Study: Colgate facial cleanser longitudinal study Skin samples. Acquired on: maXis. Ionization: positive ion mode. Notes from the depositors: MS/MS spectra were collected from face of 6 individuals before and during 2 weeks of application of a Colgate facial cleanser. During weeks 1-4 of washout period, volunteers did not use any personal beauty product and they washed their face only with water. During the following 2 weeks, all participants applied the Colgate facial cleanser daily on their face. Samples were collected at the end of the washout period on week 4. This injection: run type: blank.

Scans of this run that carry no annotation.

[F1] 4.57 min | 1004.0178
[946.009,196]
[945.020,306]
[944.889,79]
[943.990,999]
[900.163,85]
[894.006,79]
[690.973,75]
[626.276,77]
[514.777,83]
[507.301,79]
[481.815,100]
[465.205,77]
[439.194,142]
[200.017,162]

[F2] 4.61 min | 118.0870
[118.088,999]
[117.062,145]

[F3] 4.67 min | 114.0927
[114.146,55]
[114.091,999]
[113.961,123]

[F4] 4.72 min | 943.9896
[943.981,999]
[787.311,124]
[711.361,91]
[593.973,78]
[546.280,93]
[536.011,126]
[400.801,87]
[383.220,150]
[365.099,80]
[307.255,100]
[275.127,147]
[257.142,89]
[239.090,108]
[132.087,147]

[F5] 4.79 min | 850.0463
[850.041,386]
[809.020,127]
[808.005,999]
[676.984,56]
[675.983,155]
[655.972,68]
[500.991,47]
[451.954,69]
[431.943,48]
[411.950,68]
[392.937,59]
[340.935,45]
[335.938,49]
[299.934,85]

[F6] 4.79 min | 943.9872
[943.991,999]
[940.626,125]
[938.870,128]
[748.951,121]
[710.999,121]
[702.053,149]
[680.966,139]
[523.041,243]
[491.831,170]
[439.119,180]
[422.810,149]
[373.036,215]
[291.108,142]
[248.894,170]

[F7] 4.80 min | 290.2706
[288.259,509]
[242.248,881]
[199.164,999]
[161.018,881]

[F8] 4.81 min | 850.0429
[850.046,481]
[808.990,207]
[807.992,999]
[693.983,48]
[675.985,72]
[433.980,56]
[367.240,47]
[327.990,39]
[319.932,51]
[317.939,48]
[311.189,42]
[269.991,45]
[247.925,40]
[245.942,50]

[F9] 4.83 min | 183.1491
[183.151,999]
[141.960,407]
[137.965,241]
[130.977,306]
[97.969,497]

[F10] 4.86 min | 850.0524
[850.040,457]
[809.986,101]
[809.031,103]
[808.988,100]
[808.003,999]
[675.992,191]
[655.965,76]
[563.949,76]
[431.945,122]
[307.149,70]
[292.924,70]
[289.947,66]
[246.925,73]
[230.927,71]

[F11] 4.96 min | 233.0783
[233.079,999]
[111.114,176]

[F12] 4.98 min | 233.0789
[233.077,999]
[217.110,119]
[203.007,112]
[193.974,123]
[190.972,89]

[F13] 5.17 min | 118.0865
[118.229,134]
[118.087,999]
[118.037,155]

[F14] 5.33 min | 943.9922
[943.994,999]
[921.977,35]
[819.111,42]
[798.004,32]
[753.293,40]
[637.012,29]
[540.959,28]
[521.017,32]
[424.478,40]
[305.051,39]
[255.122,33]
[191.055,31]
[173.079,35]
[160.907,36]

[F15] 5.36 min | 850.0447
[850.046,359]
[809.004,299]
[808.007,999]
[695.982,112]
[675.986,174]
[583.973,140]
[563.982,79]
[543.961,163]
[431.946,129]
[343.933,78]
[328.965,91]
[319.931,122]
[314.358,69]
[278.965,84]

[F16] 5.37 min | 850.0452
[850.051,427]
[808.999,339]
[808.002,999]
[675.972,124]
[655.976,87]
[590.988,78]
[563.954,97]
[543.945,74]
[471.966,86]
[431.939,72]
[409.998,78]
[293.927,95]
[246.912,72]
[223.946,114]

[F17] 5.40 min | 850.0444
[850.056,460]
[809.033,151]
[808.984,108]
[807.997,999]
[695.971,75]
[676.961,77]
[675.983,94]
[563.948,102]
[472.958,87]
[411.938,75]
[359.941,84]
[348.972,102]
[314.983,78]
[245.939,118]

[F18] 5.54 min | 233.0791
[217.195,222]
[217.109,999]

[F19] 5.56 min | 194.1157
[173.130,702]
[152.096,999]
[135.003,864]
[117.088,905]

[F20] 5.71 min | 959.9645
[959.958,999]
[957.961,85]
[657.967,76]
[619.215,122]
[437.266,91]
[375.151,147]
[331.127,184]
[241.009,153]
[164.076,181]
[163.032,102]
[159.082,195]

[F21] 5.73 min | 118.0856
[118.166,33]
[118.087,999]

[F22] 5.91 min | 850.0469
[850.047,359]
[809.982,53]
[809.002,183]
[808.000,999]
[675.984,150]
[583.962,56]
[563.964,182]
[543.969,90]
[471.966,66]
[451.956,58]
[431.943,111]
[321.937,63]
[308.969,56]
[248.918,71]

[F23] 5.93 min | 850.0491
[850.041,311]
[809.998,59]
[809.003,203]
[808.001,999]
[675.997,118]
[569.272,62]
[563.958,113]
[543.954,114]
[350.304,64]
[329.978,73]
[299.190,70]
[243.937,67]
[238.962,61]
[233.075,65]

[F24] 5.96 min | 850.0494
[850.044,852]
[809.014,224]
[808.006,999]
[676.981,62]
[635.962,62]
[543.950,120]
[452.960,70]
[301.820,60]
[299.921,116]
[276.982,83]
[257.953,83]
[254.967,126]
[249.912,68]
[185.949,78]

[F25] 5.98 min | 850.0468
[850.044,654]
[808.999,224]
[808.004,999]
[583.989,88]
[576.027,93]
[563.980,113]
[543.955,177]
[523.956,112]
[411.948,94]
[408.115,88]
[320.917,94]
[305.931,89]
[246.924,90]
[174.109,104]

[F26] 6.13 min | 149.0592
[149.102,167]
[149.059,999]

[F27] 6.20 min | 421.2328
[419.318,529]
[419.197,253]
[403.094,999]
[379.266,457]
[377.900,457]
[365.966,517]
[361.243,554]
[321.145,373]
[306.025,325]
[294.953,578]
[249.903,529]
[182.086,481]

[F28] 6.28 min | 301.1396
[299.196,432]
[299.159,959]
[299.107,202]
[265.183,999]
[261.180,486]
[258.280,189]
[246.076,513]
[232.921,513]
[225.119,513]
[213.114,513]
[183.063,540]

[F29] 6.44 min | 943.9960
[943.992,999]
[689.156,112]
[661.286,92]
[341.161,31]
[335.109,108]
[255.122,124]
[249.110,65]
[209.074,94]
[151.071,88]

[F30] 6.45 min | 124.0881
[124.087,999]
[124.039,79]
[123.093,128]
